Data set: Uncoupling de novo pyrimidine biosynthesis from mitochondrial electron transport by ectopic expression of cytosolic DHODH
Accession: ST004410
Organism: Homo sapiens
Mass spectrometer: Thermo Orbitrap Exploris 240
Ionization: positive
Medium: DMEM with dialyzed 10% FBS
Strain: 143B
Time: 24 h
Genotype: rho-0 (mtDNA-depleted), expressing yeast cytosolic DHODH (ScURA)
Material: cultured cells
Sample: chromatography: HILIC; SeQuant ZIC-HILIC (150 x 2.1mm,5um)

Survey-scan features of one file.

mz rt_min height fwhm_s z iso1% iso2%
114.066 3.37 2.7e5 10 - - -
229.155 3.37 8.0e4 21 - - -
115.087 3.39 9.6e4 11 - - -
192.069 3.39 8.1e4 12 - - -
294.155 3.40 9.8e4 16 - - -
85.076 3.43 1.0e6 4 - - -
103.087 3.43 4.1e5 5 - - -
189.073 3.46 7.3e5 11 - - -
121.084 3.46 5.1e5 5 - - -
167.083 3.46 1.0e5 4 - - -
297.166 3.48 1.3e5 12 - - -
239.100 3.50 9.0e4 21 - - -
236.073 3.51 1.4e5 159 - - -
149.060 3.53 6.8e5 6 - - -
175.108 3.53 3.2e5 8 - - -
166.079 3.53 2.7e5 10 - - -
325.212 3.53 2.0e5 21 - - -
421.138 3.53 1.3e5 10 - - -
166.078 3.53 1.3e5 15 - - -
367.198 3.53 8.6e4 21 - - -
361.075 3.53 7.3e4 20 - - -
277.095 3.53 7.3e4 21 - - -
341.182 3.53 7.3e4 16 - - -
780.553 3.53 7.2e4 38 - - -
239.106 3.53 6.8e4 7 - - -
210.050 3.54 7.3e5 16 - - -
786.601 3.54 5.7e5 21 - - -
186.076 3.54 3.6e5 17 - - -
193.095 3.54 1.7e5 21 - - -
120.078 3.54 1.3e5 6 - - -
212.090 3.54 1.1e5 8 - - -
260.124 3.54 1.1e5 17 - - -
227.139 3.54 1.1e5 33 - - -
397.111 3.54 8.7e4 10 - - -
556.364 3.54 8.2e4 17 - - -
365.106 3.54 7.1e4 23 - - -
241.128 3.54 7.0e4 13 - - -
758.570 3.56 5.3e5 21 1 47 -
237.087 3.56 1.8e5 13 - - -
707.542 3.56 1.6e5 21 - - -
718.575 3.56 1.4e5 20 - - -
784.586 3.56 1.3e5 16 - - -
235.129 3.56 1.1e5 17 - - -
704.523 3.56 1.1e5 14 1 42 -
280.154 3.56 7.7e4 29 - - -
314.217 3.56 6.2e4 186 - - -
506.116 3.56 6.1e4 9 - - -
190.107 3.57 7.6e5 55 - - -
188.068 3.57 3.6e5 11 - - -
762.592 3.57 1.8e5 20 - - -
377.174 3.57 1.7e5 13 - - -
332.170 3.57 1.6e5 10 - - -
734.569 3.57 1.4e5 22 - - -
178.006 3.57 1.1e5 14 - - -
387.085 3.57 9.4e4 9 - - -
747.573 3.57 9.1e4 17 - - -
232.129 3.57 7.8e4 22 - - -
219.033 3.57 7.7e4 16 - - -
478.255 3.57 7.7e4 14 - - -
331.165 3.57 7.6e4 8 - - -
548.297 3.57 6.8e4 18 - - -
718.539 3.57 6.5e4 15 - - -
353.147 3.57 6.5e4 12 - - -
203.103 3.59 1.0e6 15 1 10 -
149.060 3.59 8.7e5 5 1 13 -
103.054 3.59 4.6e5 13 1 10 -
190.086 3.59 3.9e5 13 1 16 -
107.049 3.59 1.5e5 15 - - -
340.187 3.59 1.5e5 13 - - -
744.591 3.59 1.0e5 14 1 43 -
730.538 3.59 9.7e4 20 1 54 -
121.078 3.59 9.6e4 11 - - -
409.067 3.59 9.3e4 9 - - -
211.053 3.59 8.8e4 13 - - -
259.069 3.59 8.7e4 7 - - -
332.145 3.59 8.5e4 16 - - -
552.164 3.59 8.2e4 10 - - -
756.554 3.59 8.0e4 18 - - -
184.118 3.59 7.6e4 12 - - -
807.573 3.59 6.4e4 14 - - -
148.076 3.59 6.2e4 10 - - -
274.176 3.60 1.1e6 16 1 12 -
404.218 3.60 7.1e5 16 1 22 -
131.049 3.60 5.2e5 12 - - -
746.606 3.60 2.4e5 20 1 43 -
207.113 3.60 1.9e5 14 - - -
226.926 3.60 1.0e5 14 - - -
212.102 3.60 1.0e5 20 - - -
678.507 3.60 8.7e4 13 - - -
320.295 3.60 7.7e4 52 - - -
167.084 3.62 4.6e5 8 1 14 -
384.177 3.62 3.3e5 16 1 24 -
746.571 3.62 1.5e5 21 - - -
371.193 3.62 1.3e5 20 - - -
213.095 3.62 1.1e5 21 - - -
266.013 3.62 6.5e4 13 - - -
735.573 3.62 6.2e4 22 - - -
166.082 3.64 1.0e6 14 - - -
166.090 3.64 7.8e5 15 - - -
166.093 3.64 2.0e5 15 - - -
319.055 3.64 1.6e5 15 - - -
120.078 3.64 1.6e5 10 - - -
244.064 3.64 1.0e5 10 - - -
459.285 3.64 1.0e5 14 - - -
234.134 3.64 9.3e4 22 - - -
295.028 3.64 7.2e4 9 - - -
77.039 3.64 6.4e4 10 - - -
167.084 3.65 3.7e5 5 - - -
768.590 3.65 9.2e4 27 - - -
114.091 3.67 4.0e5 28 - - -
330.060 3.67 1.5e5 14 - - -
119.070 3.67 8.2e4 23 - - -
446.219 3.67 7.9e4 7 - - -
252.144 3.67 6.2e4 52 - - -
212.102 3.68 8.3e4 35 - - -
281.140 3.68 7.8e4 8 - - -
166.114 3.70 6.6e4 15 - - -
130.050 3.71 7.0e5 9 - - -
98.071 3.71 3.4e5 7 - - -
85.076 3.71 1.8e5 8 - - -
107.967 3.71 1.1e5 19 - - -
236.164 3.71 1.1e5 26 - - -
734.571 3.71 8.1e4 6 - - -
175.108 3.73 7.6e5 19 1 7 5
298.165 3.74 4.7e5 33 1 17 -
322.107 3.74 1.7e5 19 - - -
344.089 3.74 1.7e5 16 - - -
161.092 3.74 1.3e5 20 - - -
258.991 3.74 1.1e5 16 - - -
601.335 3.74 6.7e4 37 - - -
197.090 3.76 1.6e5 15 - - -
167.084 3.79 1.6e5 8 - - -
261.088 3.82 9.3e4 21 - - -
239.106 3.84 2.7e5 21 - - -
202.216 3.85 6.4e4 33 - - -
187.108 3.87 1.0e6 19 - - -
190.107 3.88 8.8e5 11 - - -
222.149 3.88 1.3e5 26 - - -
284.161 3.88 9.2e4 26 - - -
144.102 3.90 7.3e4 27 - - -
217.118 3.93 7.6e5 37 1 12 -
269.150 3.93 2.4e5 27 1 12 -
385.102 3.93 2.4e5 35 - - -
188.111 3.93 1.0e5 24 - - -
337.197 3.93 9.9e4 22 - - -
365.207 3.93 6.1e4 38 - - -
303.056 3.95 3.2e5 27 - - -
213.094 3.95 6.8e4 8 - - -
190.107 3.96 9.9e5 16 - - -
195.123 3.96 5.4e5 26 - - -
215.103 3.96 3.4e5 22 1 16 -
84.044 3.96 1.7e5 17 - - -
174.014 3.98 5.0e5 28 - - -
132.098 3.98 2.9e5 8 - - -
219.090 3.98 1.1e5 12 - - -
219.092 3.98 8.8e4 4 - - -
198.087 3.98 7.2e4 17 - - -
241.071 3.98 7.2e4 14 - - -
474.149 3.99 1.4e5 22 - - -
263.061 4.01 3.5e5 25 1 12 -
322.161 4.01 2.2e5 27 - - -
243.084 4.01 9.4e4 19 - - -
414.086 4.01 8.6e4 23 - - -
129.102 4.02 1.6e5 14 - - -
288.290 4.02 6.5e4 38 - - -
452.167 4.04 3.8e5 22 1 17 -
140.986 4.04 6.4e4 35 - - -
459.170 4.06 6.2e5 12 1 18 -
146.081 4.06 1.0e5 34 - - -
191.103 4.06 9.2e4 21 - - -
684.203 4.06 7.6e4 79 - - -
242.077 4.06 7.6e4 21 - - -
503.134 4.06 6.0e4 11 - - -
257.053 4.07 1.1e6 21 1 10 9
202.071 4.07 5.9e5 23 - - -
201.087 4.07 4.0e5 17 - - -
132.096 4.07 2.5e5 4 - - -
112.051 4.07 9.5e4 18 - - -
212.101 4.07 8.9e4 16 - - -
481.152 4.07 6.8e4 14 - - -
130.159 4.09 3.9e5 7 - - -
351.196 4.09 1.2e5 16 - - -
174.076 4.09 9.0e4 11 - - -
195.123 4.10 5.0e5 7 - - -
189.087 4.10 3.9e5 7 - - -
325.038 4.10 2.3e5 31 - - -
219.092 4.10 1.6e5 8 - - -
220.095 4.10 1.5e5 21 - - -
200.237 4.10 1.3e5 40 - - -
185.064 4.10 1.1e5 20 - - -
315.153 4.10 1.1e5 20 - - -
327.166 4.10 9.6e4 25 - - -
241.073 4.10 8.0e4 6 - - -
90.055 4.10 7.8e4 17 - - -
471.206 4.10 7.8e4 20 - - -
241.072 4.10 6.5e4 22 - - -
293.171 4.12 9.8e5 27 - - -
132.099 4.12 6.5e5 11 - - -
162.076 4.12 4.8e5 6 - - -
164.092 4.12 3.1e5 15 - - -
